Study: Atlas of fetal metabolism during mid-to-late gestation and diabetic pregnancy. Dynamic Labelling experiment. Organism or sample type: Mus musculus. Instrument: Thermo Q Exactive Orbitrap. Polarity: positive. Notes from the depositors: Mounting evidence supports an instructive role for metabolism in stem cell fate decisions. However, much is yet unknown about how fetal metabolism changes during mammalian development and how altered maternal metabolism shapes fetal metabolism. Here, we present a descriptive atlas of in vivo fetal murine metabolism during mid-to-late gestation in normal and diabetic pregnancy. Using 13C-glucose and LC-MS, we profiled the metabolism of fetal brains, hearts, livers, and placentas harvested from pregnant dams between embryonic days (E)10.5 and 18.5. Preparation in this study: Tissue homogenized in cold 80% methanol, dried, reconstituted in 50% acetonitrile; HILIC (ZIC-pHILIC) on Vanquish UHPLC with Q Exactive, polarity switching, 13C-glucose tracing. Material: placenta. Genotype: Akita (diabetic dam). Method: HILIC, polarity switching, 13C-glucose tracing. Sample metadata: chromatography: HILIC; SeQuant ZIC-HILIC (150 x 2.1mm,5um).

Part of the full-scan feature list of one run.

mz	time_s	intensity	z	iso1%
378.9373	637	8.2e3	-	-
175.0233	637	7.4e3	-	-
315.0784	637	7.0e3	-	-
234.0885	637	5.8e3	-	-
129.1020	637	3.0e3	-	-
170.1284	637	2.5e3	-	-
170.0806	637	2.4e3	-	-
483.9899	641	1.9e4	-	-
243.0254	641	1.0e4	-	-
205.1541	641	1.0e4	-	-
386.9245	641	6.9e3	-	-
158.1648	641	5.3e3	-	-
111.0917	641	4.3e3	-	-
124.0755	641	4.1e3	-	-
401.2460	641	3.4e3	-	-
129.1271	641	2.8e3	-	-
165.0906	641	2.7e3	-	-
126.1023	644	7.6e4	1	8
109.0761	644	4.8e4	-	-
160.9009	644	9.0e3	-	-
183.1375	644	2.9e3	-	-
121.0646	644	2.5e3	-	-
113.0960	644	2.4e3	-	-
362.9836	648	7.1e4	-	-
341.0019	648	5.4e4	1	8
371.6029	648	4.0e4	-	-
406.9473	648	2.7e4	-	-
742.1985	648	2.4e4	-	-
328.0737	648	2.2e4	-	-
306.0918	648	1.3e4	-	-
263.0861	648	9.1e3	-	-
127.0388	648	8.4e3	-	-
369.0037	648	5.6e3	-	-
384.9654	651	4.5e4	-	-
266.9654	651	3.1e4	-	-
329.0116	651	2.2e4	-	-
326.0014	651	1.6e4	-	-
288.9472	651	8.9e3	-	-
428.9291	651	8.6e3	-	-
186.1595	651	8.3e3	-	-
440.9605	651	7.3e3	-	-
366.9550	651	6.9e3	-	-
617.1038	651	6.8e3	-	-
168.9891	651	5.7e3	-	-
484.9242	651	5.0e3	-	-
212.0609	651	2.6e3	-	-
212.1636	651	2.6e3	-	-
310.9289	655	6.9e3	-	-
332.9109	655	4.7e3	-	-
284.8875	655	3.1e3	-	-
184.9193	658	6.2e3	-	-
137.0706	658	2.2e3	-	-
282.2779	661	8.0e4	1	17
280.2622	661	1.2e4	-	-
158.1283	661	6.7e3	-	-
203.1398	661	6.0e3	-	-
118.0905	661	5.0e3	-	-
332.1839	661	3.3e3	-	-
212.0747	661	2.5e3	-	-
353.0018	665	1.3e4	-	-
204.1468	665	9.7e3	-	-
204.9219	665	3.8e3	-	-
80.9482	665	2.9e3	-	-
464.0792	668	5.1e4	-	-
161.1279	668	9.0e3	-	-
292.8749	668	3.7e3	-	-
124.1119	668	3.6e3	-	-
96.0446	668	3.1e3	-	-
78.9560	668	3.0e3	-	-
292.0343	668	2.6e3	-	-
218.1492	672	4.4e3	-	-
140.0369	672	4.3e3	-	-
113.1185	672	2.9e3	-	-
110.1046	672	2.7e3	-	-
398.8382	672	2.4e3	-	-
301.1510	675	1.9e4	-	-
459.6151	675	9.9e3	-	-
250.0372	675	8.8e3	-	-
122.0266	675	6.0e3	-	-
101.0792	675	2.7e3	-	-
140.1177	675	2.3e3	-	-
173.0916	675	2.2e3	-	-
213.1199	678	1.1e4	-	-
118.0827	678	4.0e3	-	-
227.1998	678	2.7e3	-	-
174.1120	678	2.6e3	-	-
253.1786	678	2.4e3	-	-
115.0865	682	7.6e4	1	5
405.0076	682	2.3e4	-	-
499.0779	682	1.8e4	-	-
279.6849	682	1.3e4	2	38
603.0207	682	1.1e4	-	-
598.0651	682	9.2e3	-	-
177.0604	682	8.7e3	-	-
70.0656	682	6.4e3	-	-
163.1073	682	3.7e3	-	-
392.2855	682	2.5e3	-	-
523.9957	685	4.6e4	-	-
545.9777	685	1.3e4	-	-
155.0785	685	1.2e4	-	-
116.1069	685	9.9e3	-	-
567.9594	685	7.9e3	-	-
97.0762	685	3.6e3	-	-
217.0527	685	3.1e3	-	-
145.1331	689	9.7e3	-	-
239.1127	689	7.3e3	-	-
212.0769	689	4.5e3	-	-
341.0018	692	5.0e4	-	-
362.9835	692	2.0e4	-	-
384.9653	692	1.0e4	-	-
406.9473	692	7.5e3	-	-
294.2050	692	2.7e3	-	-
112.1083	695	1.1e4	-	-
138.0545	695	6.0e3	-	-
240.1697	695	3.7e3	-	-
243.9355	695	3.6e3	-	-
318.8987	695	3.0e3	-	-
282.2780	699	6.4e4	1	21
350.2270	699	1.5e4	-	-
404.8568	699	6.1e3	-	-
171.1003	699	3.7e3	-	-
376.0161	699	2.5e3	-	-
105.0699	699	2.2e3	-	-
168.9455	703	2.7e4	-	-
240.9174	703	4.4e3	-	-
714.8070	703	3.8e3	-	-
714.7220	703	3.5e3	-	-
446.8422	703	3.2e3	-	-
410.5669	703	3.0e3	-	-
444.8468	703	2.9e3	-	-
158.0959	703	2.4e3	-	-
190.1564	706	9.5e3	-	-
144.1379	706	9.2e3	-	-
175.1436	706	8.7e3	-	-
233.1486	706	4.1e3	-	-
324.8976	706	3.9e3	-	-
290.8828	709	7.5e3	-	-
300.8836	709	5.5e3	-	-
126.0547	709	4.4e3	-	-
346.8796	709	4.3e3	-	-
426.8388	709	3.3e3	-	-
400.8548	709	3.2e3	-	-
388.8534	709	2.8e3	-	-
460.8210	709	2.6e3	-	-
198.9429	709	2.5e3	-	-
322.8654	709	2.4e3	-	-
186.1847	709	2.3e3	-	-
340.8806	712	1.4e4	-	-
202.9329	712	6.2e3	-	-
256.0579	712	4.1e3	-	-
96.0639	712	2.5e3	-	-
88.1123	716	1.9e4	-	-
112.1087	716	1.0e4	-	-
422.8654	716	5.1e3	-	-
224.8805	716	4.7e3	-	-
133.0856	716	2.4e3	-	-
305.8977	716	2.1e3	-	-
234.9168	719	4.9e4	-	-
274.9091	719	2.9e4	-	-
244.9317	719	1.5e4	-	-
266.9135	719	9.9e3	-	-
184.8884	719	8.9e3	-	-
362.0214	719	4.9e3	-	-
316.1869	719	4.9e3	-	-
356.8542	719	3.7e3	-	-
357.9878	719	3.5e3	-	-
137.0647	719	2.6e3	-	-
282.2779	723	4.8e4	-	-
112.1087	723	9.4e3	-	-
380.8728	723	6.1e3	-	-
366.8723	723	5.4e3	-	-
714.8889	723	3.5e3	-	-
110.1045	723	3.0e3	-	-
317.9956	726	3.9e3	-	-
487.2112	729	3.7e4	1	20
509.1931	729	1.0e4	-	-
153.0654	729	3.0e3	-	-
111.0917	729	2.5e3	-	-
138.0909	729	2.4e3	-	-
250.9991	729	2.4e3	-	-
144.1015	733	7.7e4	1	7
347.1409	733	2.9e4	1	12
369.1229	733	7.9e3	-	-
391.1045	733	4.0e3	-	-
303.9018	733	3.9e3	-	-
163.1073	733	3.4e3	-	-
195.1374	733	3.2e3	-	-
98.0966	736	1.3e4	-	-
143.1175	736	6.8e3	-	-
265.9173	736	3.0e3	-	-
452.3191	736	2.3e3	-	-
143.0699	736	2.3e3	-	-
183.1098	739	2.3e4	-	-
372.2146	739	2.0e4	-	-
205.0917	739	1.6e4	-	-
116.1069	739	1.2e4	-	-
162.1251	739	7.0e3	-	-
245.0837	739	5.9e3	-	-
378.8726	739	4.2e3	-	-
319.1596	739	3.6e3	-	-
